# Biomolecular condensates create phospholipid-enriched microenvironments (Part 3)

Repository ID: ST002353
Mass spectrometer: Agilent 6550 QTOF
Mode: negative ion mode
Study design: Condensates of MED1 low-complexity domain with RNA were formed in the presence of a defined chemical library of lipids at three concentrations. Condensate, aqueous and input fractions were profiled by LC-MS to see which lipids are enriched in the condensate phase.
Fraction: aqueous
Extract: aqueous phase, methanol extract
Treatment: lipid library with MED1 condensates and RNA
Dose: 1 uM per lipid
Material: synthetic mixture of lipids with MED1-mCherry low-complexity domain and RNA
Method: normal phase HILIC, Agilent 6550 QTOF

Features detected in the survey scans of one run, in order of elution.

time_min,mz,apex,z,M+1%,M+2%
27.32,176.999,9.3e3,-,-,-
27.32,463.117,8.9e3,-,-,-
27.34,212.982,1.1e4,-,-,-
27.34,209.154,1.0e4,-,-,-
27.34,132.014,9.2e3,-,-,-
27.36,289.245,1.1e4,-,-,-
27.36,227.093,8.8e3,-,-,-
27.37,933.243,1.4e4,-,-,-
27.37,326.997,1.1e4,-,-,-
27.41,407.090,8.4e3,-,-,-
27.42,289.248,1.1e4,-,-,-
27.51,192.031,2.4e4,-,-,-
27.51,132.036,8.8e3,-,-,-
27.52,326.994,1.0e4,-,-,-
27.54,256.236,1.1e4,-,-,-
27.56,227.093,9.2e3,-,-,-
27.57,328.084,9.8e3,-,-,-
27.59,209.154,1.1e4,-,-,-
27.61,129.092,1.3e4,-,-,-
27.62,1255.280,9.5e3,-,-,-
27.62,288.034,9.4e3,-,-,-
27.66,193.011,1.8e4,-,-,-
27.66,141.092,1.0e4,-,-,-
27.69,289.246,1.2e4,-,-,-
27.77,192.016,1.6e4,-,-,-
27.79,207.011,9.5e3,-,-,-
27.80,204.943,1.3e4,-,-,-
27.82,275.057,1.1e4,-,-,-
27.84,197.081,9.9e3,-,-,-
27.85,187.064,1.0e4,-,-,-
27.94,326.995,1.1e4,-,-,-
27.97,957.182,9.8e3,-,-,-
27.99,42.002,1.1e4,-,-,-
28.00,1255.280,1.0e4,-,-,-
28.00,163.040,9.5e3,-,-,-
28.04,153.015,1.1e4,-,-,-
28.14,188.025,1.3e4,-,-,-
28.14,325.166,9.8e3,-,-,-
28.15,193.010,1.8e4,-,-,-
28.15,120.035,1.2e4,-,-,-
28.15,141.092,1.0e4,-,-,-
28.17,209.029,1.4e4,-,-,-
28.20,633.186,9.8e3,-,-,-
28.22,297.006,9.7e3,-,-,-
28.27,129.092,1.2e4,-,-,-
28.30,192.034,2.2e4,-,-,-
28.37,120.035,1.3e4,-,-,-
28.43,75.009,1.4e4,-,-,-
28.45,129.092,1.1e4,-,-,-
28.53,289.252,1.3e4,-,-,-
28.57,340.009,1.2e4,-,-,-
28.57,237.148,1.1e4,-,-,-
28.58,157.089,1.1e4,-,-,-
28.61,159.939,1.2e4,-,-,-
28.85,933.242,1.1e4,-,-,-
28.85,297.006,1.0e4,-,-,-
